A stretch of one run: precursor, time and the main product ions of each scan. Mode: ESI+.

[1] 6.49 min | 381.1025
strong (>30%): 207.182 208.177 286.321 358.129 379.154 379.246 379.288 381.107
medium (5-30%): 163.073 180.210 222.011 260.786 263.170 279.229 281.171 299.248 316.211 317.015 339.661 365.131 374.050

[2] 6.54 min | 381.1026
strong (>30%): 214.027 231.161 244.838 269.818 301.065 303.987 305.245 307.226 337.186 340.200 345.256 360.196 363.205 365.138 372.208 379.144 379.247 379.276
medium (5-30%): 255.822 298.907

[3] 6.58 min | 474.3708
strong (>30%): 474.377
medium (5-30%): 95.089 109.069 171.120 185.135 228.099 231.012 236.146 237.216 289.171 354.335 365.133 412.870 424.263 428.221 456.367 457.298 469.216 470.165 471.356 472.338 472.385

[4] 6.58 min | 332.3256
strong (>30%): 332.330
medium (5-30%): 109.100 175.095 185.859 195.104 216.187 234.998 253.215 254.010 268.000 287.086 293.213 300.158 306.679 312.285 312.330 323.008 330.332
weak (<5%): 257.148

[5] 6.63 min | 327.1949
strong (>30%): 103.061 105.069 117.052 129.048 142.892 153.038 161.129 199.064 213.061 237.099 252.209 269.203 285.276 303.151 307.272 308.270 309.187 309.235 325.218 325.239 327.197
medium (5-30%): 249.102

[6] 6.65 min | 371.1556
strong (>30%): 120.093 171.899 231.152 245.234 261.162 310.315 316.169 328.194 329.193 336.196 347.196 369.265 369.392
medium (5-30%): 171.112 176.150 199.128 201.150 264.240 325.337 333.137 355.242 369.168

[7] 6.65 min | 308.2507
strong (>30%): 105.033 153.008 178.177 190.072 195.024 210.897 291.183
medium (5-30%): 106.127

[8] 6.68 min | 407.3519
strong (>30%): 177.110 191.111 213.227 241.014 263.044 263.241 271.299 275.167 283.231 293.204 312.169 325.161 339.151 346.312 359.184 369.162 375.873 382.212 383.158 393.331 405.191 405.285

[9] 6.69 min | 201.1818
strong (>30%): 125.098 201.185
medium (5-30%): 99.026 117.018 117.091 129.101 129.852 135.047 159.137 165.174 166.980 174.117 176.973 181.150 181.999 183.107
weak (<5%): 150.891 153.060

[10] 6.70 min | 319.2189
strong (>30%): 181.066 246.192 257.193 276.062 279.056 283.158 297.801 301.214 303.224 317.175 317.211
medium (5-30%): 127.170 153.072 317.303

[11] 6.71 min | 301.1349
strong (>30%): 105.010 171.128 189.088 195.177 228.015 245.063 246.083 252.240 258.240 260.976

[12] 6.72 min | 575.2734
strong (>30%): 129.076 142.938 151.032 225.985 239.079 243.116 245.144 271.134 293.147 327.221 374.246 398.050 426.369 455.335 456.348 483.266 495.320 560.209 572.319 572.357 573.399 573.739

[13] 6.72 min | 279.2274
strong (>30%): 107.088 149.023
medium (5-30%): 88.081 95.083 98.082 121.025 130.075 137.132 149.093 150.025 153.092 163.112 167.103 181.130 205.084 219.216 239.200 243.209 244.222 261.218 263.222 279.229

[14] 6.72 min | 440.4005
strong (>30%): 151.030 180.859 207.807 213.074 227.204 263.241 271.881 283.266 303.189 328.215 335.186 340.321 363.303 371.148 371.190 396.662 399.135 401.162 407.176 423.235 423.317 438.246

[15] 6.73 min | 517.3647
strong (>30%): 517.371
medium (5-30%): 108.878 177.169 183.120 203.051 227.129 237.075 259.153 319.227 366.135 417.241 439.326 455.334 473.320 480.256 481.365 482.361 489.156 495.976 497.320 515.287 515.319

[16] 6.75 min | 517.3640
strong (>30%): 515.362 517.372
medium (5-30%): 128.024 147.118 243.125 274.972 303.141 347.304 398.364 399.284 401.169 433.185 435.201 459.352 474.373 476.148 477.212 481.343 497.320 508.348 515.228 515.336

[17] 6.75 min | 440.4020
strong (>30%): 156.803 157.110 165.130 200.079 234.282 283.266 300.209 320.159 320.270 321.207 341.324 363.148 363.319 371.167 372.175 382.290 389.198 397.181 401.161 417.245 440.405
medium (5-30%): 297.241

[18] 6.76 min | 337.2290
strong (>30%): 99.048 125.876 131.080 141.088 179.991 215.164 273.179 275.117 283.278 291.076 291.130 292.896 293.799 296.161 319.263 320.231 326.804 335.209 335.257

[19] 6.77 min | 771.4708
strong (>30%): 152.010 165.986 215.088 224.990 259.092 273.127 275.091 309.274 315.194 336.390 365.253 372.162 381.291 437.276 444.132 456.145 508.331 588.932 685.378 686.343 699.230 767.507

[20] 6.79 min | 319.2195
strong (>30%): 132.845 145.853 191.089 216.931 265.730 268.013 270.253 277.191 292.895 316.074 317.202
medium (5-30%): 265.257 281.198 314.960

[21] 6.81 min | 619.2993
strong (>30%): 131.073 133.838 142.944 199.131 202.938 213.212 243.125 335.255 371.083 371.122 371.225 403.401 486.856 499.358 501.358 515.350 517.376 521.404 539.420 541.423 598.344 617.458

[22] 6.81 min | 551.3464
strong (>30%): 551.354
medium (5-30%): 141.050 148.121 192.072 226.179 242.942 303.139 329.944 465.247 473.350 531.377 549.169 549.334
weak (<5%): 97.028 119.150 127.886 199.131 283.174 287.141 439.000 475.357 548.870

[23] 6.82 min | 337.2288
strong (>30%): 148.997 191.179 220.945 289.126 290.217 292.204 293.035 299.358 308.333 315.232 331.653 335.186 335.250 335.313
medium (5-30%): 81.974 87.939 139.078 181.119 255.920 321.236

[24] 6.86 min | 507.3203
strong (>30%): 84.030 107.095 113.022 141.092 147.115 155.068 164.121 196.985 213.115 250.180 309.211 309.279 311.191 331.178 354.750 381.275 421.217 474.308 475.800 480.745 501.322 504.407

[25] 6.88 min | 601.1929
strong (>30%): 121.098 231.067 283.060 288.169 309.281 345.984 349.186 381.088 431.319 431.430 448.049 453.221 466.262 467.238 479.162 557.352 568.364 581.406 594.474 597.604 598.553 599.335

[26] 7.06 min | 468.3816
strong (>30%): 451.361
medium (5-30%): 93.969 115.043 134.089 154.934 165.133 257.249 283.178 301.273 308.309 317.295 363.328 365.309 380.284 402.163 406.465 413.270 431.257 447.742 452.366 453.371 468.385

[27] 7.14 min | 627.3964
strong (>30%): 325.200
medium (5-30%): 155.862 229.154 297.182 299.190 326.203 327.204 624.429
weak (<5%): 135.077 164.122 236.150 297.241 302.133 325.147 333.192 353.264 355.279 385.179 421.366 427.348 439.351 443.210

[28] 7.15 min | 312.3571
strong (>30%): 99.868 109.098 121.094 127.123 135.119 140.144 157.989 198.004 209.111 219.206 221.217 237.222 239.231 247.239 254.248 275.163 279.179 292.701 294.785 296.260 310.223 310.346

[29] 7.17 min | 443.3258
strong (>30%): 325.309
medium (5-30%): 175.227 198.892 309.288 311.294 312.288 315.342 354.713 355.231 367.180 371.283 378.060 381.458 382.905 409.738 423.419 424.866 426.349 427.365 427.941 441.193 441.297

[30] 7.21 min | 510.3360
strong (>30%): 311.295 312.298 430.382
medium (5-30%): 117.089 135.112 137.935 149.140 150.175 179.996 239.148 244.082 268.763 295.059 306.212 311.792 312.365 317.232 324.817 346.014 430.456 475.219 507.361

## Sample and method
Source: Homo sapiens
Mass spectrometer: maXis
Method: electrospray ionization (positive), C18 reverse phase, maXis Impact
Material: skin swab
Extract: ethanol-water (1:1)
Clinical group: healthy
Title: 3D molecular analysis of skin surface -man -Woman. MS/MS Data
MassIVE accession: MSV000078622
